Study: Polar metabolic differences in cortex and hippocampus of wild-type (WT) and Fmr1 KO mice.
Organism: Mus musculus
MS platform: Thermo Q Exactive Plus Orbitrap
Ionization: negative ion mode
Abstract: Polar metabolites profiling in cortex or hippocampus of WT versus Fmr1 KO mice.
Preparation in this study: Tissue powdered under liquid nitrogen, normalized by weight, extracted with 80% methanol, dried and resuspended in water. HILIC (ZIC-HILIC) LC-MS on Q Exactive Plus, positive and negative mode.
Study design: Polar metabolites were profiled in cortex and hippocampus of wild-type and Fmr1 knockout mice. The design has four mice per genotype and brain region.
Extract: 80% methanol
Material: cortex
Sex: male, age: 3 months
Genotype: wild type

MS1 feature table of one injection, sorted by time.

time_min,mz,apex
15.25,118.040,1.5e5
15.25,105.045,1.5e5
15.25,175.062,1.4e5
15.25,171.067,1.4e5
15.25,147.067,1.4e5
15.25,108.019,1.2e5
15.25,162.066,1.1e5
15.25,161.046,1.1e5
15.25,93.008,1.1e5
15.25,124.051,1.1e5
15.25,160.051,1.1e5
15.25,123.055,1.0e5
15.25,186.078,1.0e5
15.25,149.046,1.0e5
15.25,189.078,1.0e5
15.25,172.062,1.0e5
15.25,107.024,9.7e4
15.25,95.024,9.7e4
15.25,125.035,9.3e4
15.25,187.062,9.3e4
15.25,146.035,9.2e4
15.25,137.035,9.1e4
15.25,150.066,9.1e4
15.25,110.035,8.8e4
15.25,202.073,8.7e4
15.25,119.024,8.7e4
15.25,173.046,8.4e4
15.25,198.078,7.9e4
15.25,116.024,7.8e4
15.25,164.046,7.7e4
15.25,177.077,7.7e4
15.25,133.040,7.6e4
15.25,152.046,7.0e4
15.25,216.089,6.3e4
15.25,150.030,6.3e4
15.25,188.057,6.1e4
15.25,86.023,6.0e4
15.25,166.061,5.7e4
15.25,139.050,5.4e4
15.25,201.077,5.4e4
15.25,146.071,5.3e4
15.25,178.061,5.2e4
15.25,214.073,5.1e4
15.25,140.046,5.0e4
15.25,174.066,5.0e4
15.25,123.019,4.9e4
15.25,120.019,4.9e4
15.25,97.039,4.9e4
15.25,135.055,4.7e4
15.25,210.078,4.6e4
15.25,134.071,4.6e4
15.25,183.067,4.5e4
15.25,228.089,4.3e4
15.25,191.057,4.3e4
15.25,142.040,4.3e4
15.25,99.019,4.3e4
15.25,158.046,4.1e4
15.25,255.100,4.0e4
15.25,135.030,4.0e4
15.25,213.089,3.9e4
15.25,161.082,3.9e4
15.25,110.024,3.8e4
15.25,156.056,3.7e4
15.25,169.051,3.6e4
15.25,200.094,3.6e4
15.25,232.084,3.5e4
15.25,200.057,3.5e4
15.25,164.082,3.4e4
15.25,203.057,3.3e4
15.25,176.046,3.2e4
15.25,151.050,3.1e4
15.25,127.050,3.1e4
15.25,225.089,3.0e4
15.30,131.035,1.0e5
15.35,121.028,2.6e5
15.35,143.107,2.3e5
15.35,125.899,3.1e4
15.35,147.029,3.1e4
15.37,105.935,7.6e4
15.45,91.029,8.1e4
15.45,131.035,6.7e4
15.47,96.968,1.9e5
15.50,199.097,3.2e4
15.52,143.107,2.5e5
15.54,78.958,2.0e5
15.54,74.989,3.0e4
15.57,131.035,5.9e4
15.57,125.035,3.4e4
15.57,149.060,3.3e4
15.59,115.075,3.0e5
15.59,143.107,2.8e5
15.59,145.051,7.9e4
15.59,187.062,3.1e4
15.64,121.028,2.7e5
15.64,123.044,1.6e5
15.74,90.970,2.1e5
15.76,131.035,1.1e5
15.76,91.029,1.0e5
15.76,116.024,3.5e4
15.79,133.040,5.4e4
